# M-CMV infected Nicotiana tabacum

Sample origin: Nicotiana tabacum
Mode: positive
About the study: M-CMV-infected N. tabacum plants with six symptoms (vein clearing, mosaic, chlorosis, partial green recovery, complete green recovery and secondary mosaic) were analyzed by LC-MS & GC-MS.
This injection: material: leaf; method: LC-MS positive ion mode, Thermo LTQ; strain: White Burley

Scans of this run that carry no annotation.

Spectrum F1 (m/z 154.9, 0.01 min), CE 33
154.9 8
138.0 6
136.9 100
136.0 81
127.1 4
126.1 4
122.9 3
122.0 4
119.0 4
118.1 2
113.0 2
111.0 3
110.0 9
108.9 16
108.0 4
99.0 3
97.0 3
94.9 4
93.0 2

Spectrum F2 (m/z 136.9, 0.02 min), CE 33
136.9 3
118.8 100
117.9 3

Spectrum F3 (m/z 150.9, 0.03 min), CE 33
151.0 19
132.8 100
131.8 24
123.0 42
122.1 9
109.0 3
106.8 3
88.9 2

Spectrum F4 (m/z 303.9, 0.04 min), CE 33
286.9 100
286.0 8
284.9 2
199.2 26
111.1 2

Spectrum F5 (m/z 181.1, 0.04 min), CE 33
164.1 4
163.1 36
162.1 9
161.0 2
135.0 24
134.0 100
132.9 65
132.2 7

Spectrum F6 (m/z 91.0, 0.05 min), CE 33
90.9 100
74.9 1
74.0 1
72.9 12
61.8 2
60.9 1

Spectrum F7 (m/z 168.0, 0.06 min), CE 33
151.0 71
149.9 100
149.0 48
140.1 19
139.1 15
138.5 4
136.1 5
134.9 8
132.0 4
131.0 3
130.1 2
125.0 4
123.1 8
122.0 33
120.9 62
111.0 2
108.9 2
96.9 2
84.9 4
83.8 4

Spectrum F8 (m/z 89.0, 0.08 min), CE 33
88.9 100
70.9 1
60.8 18

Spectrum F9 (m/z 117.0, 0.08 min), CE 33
117.0 62
100.0 12
99.0 46
98.0 14
89.0 10
88.0 10
86.9 4
84.9 18
83.9 100
74.8 5
73.9 8
73.1 4
71.9 6
70.9 2
70.0 6
69.0 3
60.9 34
58.9 3
55.9 2

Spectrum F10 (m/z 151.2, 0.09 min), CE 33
151.0 38
135.1 2
133.8 5
132.9 52
131.8 52
124.0 16
123.0 100
122.1 16
109.1 6
106.9 7
104.9 4
104.0 2
89.0 6

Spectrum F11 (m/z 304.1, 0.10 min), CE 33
286.9 100
286.2 24
199.0 26
111.0 2

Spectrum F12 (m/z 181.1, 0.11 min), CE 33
164.1 6
163.1 32
162.0 8
161.0 3
148.9 3
135.1 34
134.0 100
133.0 74
132.2 7

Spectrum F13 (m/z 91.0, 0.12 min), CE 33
91.0 100
74.0 1
73.0 14
72.1 1
61.9 1

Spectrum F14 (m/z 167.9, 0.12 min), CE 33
168.0 3
151.0 52
149.9 100
148.9 36
148.2 2
140.1 15
139.1 14
138.4 2
135.0 11
132.0 3
131.0 2
125.1 2
123.1 5
122.0 27
121.0 44
107.0 2
84.9 2
84.1 3

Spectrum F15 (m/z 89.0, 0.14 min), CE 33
88.9 100
60.9 18

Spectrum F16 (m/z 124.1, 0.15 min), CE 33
123.9 55
106.9 100
105.9 4
95.0 2
78.8 3
67.9 6

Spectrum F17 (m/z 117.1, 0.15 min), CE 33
117.0 75
99.9 16
99.0 51
98.0 21
89.0 7
88.0 13
87.0 3
85.0 17
83.9 100
75.0 8
73.8 9
72.9 3
72.0 7
70.9 3
69.9 11
68.9 2
60.7 43
59.9 2
59.0 3
55.7 3

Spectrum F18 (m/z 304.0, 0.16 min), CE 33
286.8 100
199.0 18

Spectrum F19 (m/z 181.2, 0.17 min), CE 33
164.2 7
163.0 32
162.1 7
161.1 2
136.1 4
135.0 33
134.0 100
133.1 63
132.0 5

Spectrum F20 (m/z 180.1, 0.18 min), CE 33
180.0 3
163.1 100
162.1 30
161.0 15
152.1 4
151.1 6
147.0 3
134.9 24
134.0 92
133.0 73
131.8 12
123.0 5

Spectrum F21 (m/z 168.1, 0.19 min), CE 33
168.0 4
151.1 44
149.9 100
149.0 24
139.9 8
139.0 8
134.8 3
123.0 4
121.9 18
121.0 22

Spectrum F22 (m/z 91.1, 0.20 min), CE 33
90.9 100
72.8 15
62.0 1

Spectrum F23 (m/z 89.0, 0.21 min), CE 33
88.9 100
71.0 1
60.8 16

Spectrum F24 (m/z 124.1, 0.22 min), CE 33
124.0 55
106.9 100
106.0 4
94.9 3
79.0 3
67.9 5

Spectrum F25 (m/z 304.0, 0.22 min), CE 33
286.9 100
286.3 16
285.0 3
199.1 25
111.1 2

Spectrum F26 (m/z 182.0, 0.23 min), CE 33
165.0 4
163.9 22
163.1 8
161.9 3
160.9 2
136.0 5
135.1 41
134.0 100
133.0 45

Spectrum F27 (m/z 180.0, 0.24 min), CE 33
180.1 3
163.0 100
161.9 18
160.9 15
152.1 3
151.0 6
147.0 3
135.1 12
134.0 50
133.0 54
132.1 11
122.9 4

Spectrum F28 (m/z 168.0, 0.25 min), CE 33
168.1 4
151.0 47
149.9 100
148.9 28
140.0 13
139.0 11
135.0 4
132.1 3
131.1 2
130.0 3
125.1 3
123.1 5
122.1 20
121.0 44
107.0 2
85.0 2
84.0 3

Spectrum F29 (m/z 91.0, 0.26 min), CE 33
91.0 100
72.9 16
62.9 1
61.8 1

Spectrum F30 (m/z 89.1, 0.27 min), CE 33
89.0 100
60.9 17

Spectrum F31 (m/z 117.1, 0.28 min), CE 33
117.0 87
100.1 20
99.0 42
97.9 14
88.9 9
87.9 14
86.9 3
85.9 2
84.8 18
83.9 100
74.8 4
73.9 9
72.8 3
72.0 10
70.9 6
69.8 6
68.9 3
60.9 41
56.9 2
55.9 3

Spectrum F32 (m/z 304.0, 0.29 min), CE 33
286.9 100
286.2 20
199.0 20
110.9 2

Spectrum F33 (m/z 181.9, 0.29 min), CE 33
165.1 3
164.0 21
163.3 10
162.0 3
135.9 5
135.0 36
134.1 100
132.9 46

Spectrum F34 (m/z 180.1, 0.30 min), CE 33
163.1 100
162.1 17
161.1 11
160.4 2
152.1 3
151.0 5
146.9 3
135.1 17
134.0 64
132.9 61
131.9 10
122.8 5

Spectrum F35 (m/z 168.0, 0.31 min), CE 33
167.9 4
151.1 48
149.9 100
149.1 34
139.9 15
139.1 10
135.9 2
134.9 3
132.0 3
130.9 2
129.9 3
125.1 3
123.0 5
122.0 21
120.9 42
109.0 2
107.0 2
84.9 2

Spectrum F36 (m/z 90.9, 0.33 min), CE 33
90.8 100
72.9 14
61.9 2

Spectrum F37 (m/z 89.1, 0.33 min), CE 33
89.0 100
60.7 16

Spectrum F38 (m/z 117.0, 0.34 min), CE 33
117.1 90
100.0 16
98.9 41
97.9 13
88.9 7
87.9 10
84.9 16
83.9 100
74.9 5
74.0 10
72.9 3
72.0 7
71.2 5
70.0 7
60.9 28

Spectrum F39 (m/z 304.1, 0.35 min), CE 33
287.0 100
286.3 26
199.1 25

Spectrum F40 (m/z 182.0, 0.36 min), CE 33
165.1 5
163.9 26
162.9 6
161.9 4
136.1 6
135.0 42
134.0 100
133.1 52
104.9 2

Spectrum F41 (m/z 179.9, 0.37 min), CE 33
180.1 3
163.0 100
161.9 16
160.9 16
152.0 3
150.9 6
147.0 5
135.1 12
134.0 46
133.0 64
131.9 14
122.9 5

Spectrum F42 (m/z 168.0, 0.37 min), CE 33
168.0 6
151.0 43
149.9 100
149.1 28
139.9 14
138.9 6
134.9 4
131.1 3
123.0 3
122.0 19
121.0 29
84.8 2

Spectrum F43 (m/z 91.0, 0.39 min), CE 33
91.0 100
72.8 17
61.9 1

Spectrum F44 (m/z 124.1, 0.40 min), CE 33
124.0 52
107.0 100
105.8 4
94.9 3
78.9 2
67.9 6

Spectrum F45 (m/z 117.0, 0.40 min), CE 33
117.1 72
99.9 16
98.9 39
98.0 21
88.9 10
87.9 10
84.9 19
83.8 100
74.9 6
73.9 10
72.9 2
71.9 6
71.0 4
69.9 9
60.9 37
55.9 4

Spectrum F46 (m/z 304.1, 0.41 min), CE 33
286.8 100
285.5 2
199.0 18
111.0 2

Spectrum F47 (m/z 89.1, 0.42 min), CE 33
88.8 100
71.0 1
60.8 18

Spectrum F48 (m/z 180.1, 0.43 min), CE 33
180.0 4
163.0 100
161.9 17
160.9 14
152.1 3
151.1 4
146.9 2
135.0 24
134.0 87
133.1 79
132.0 10
123.0 4

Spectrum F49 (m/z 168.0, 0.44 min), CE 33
168.0 3
151.0 52
149.9 100
148.9 29
141.0 2
140.0 13
139.1 9
134.9 3
132.0 2
131.1 3
123.1 6
122.0 21
121.1 38
85.0 2
84.0 3

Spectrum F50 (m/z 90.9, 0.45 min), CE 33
90.8 100
73.0 12
72.1 1
62.9 1
61.9 1
60.9 1

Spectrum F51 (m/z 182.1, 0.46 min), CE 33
165.0 4
164.0 18
163.2 9
162.0 3
136.1 6
135.0 40
134.0 100
133.0 45
105.0 2
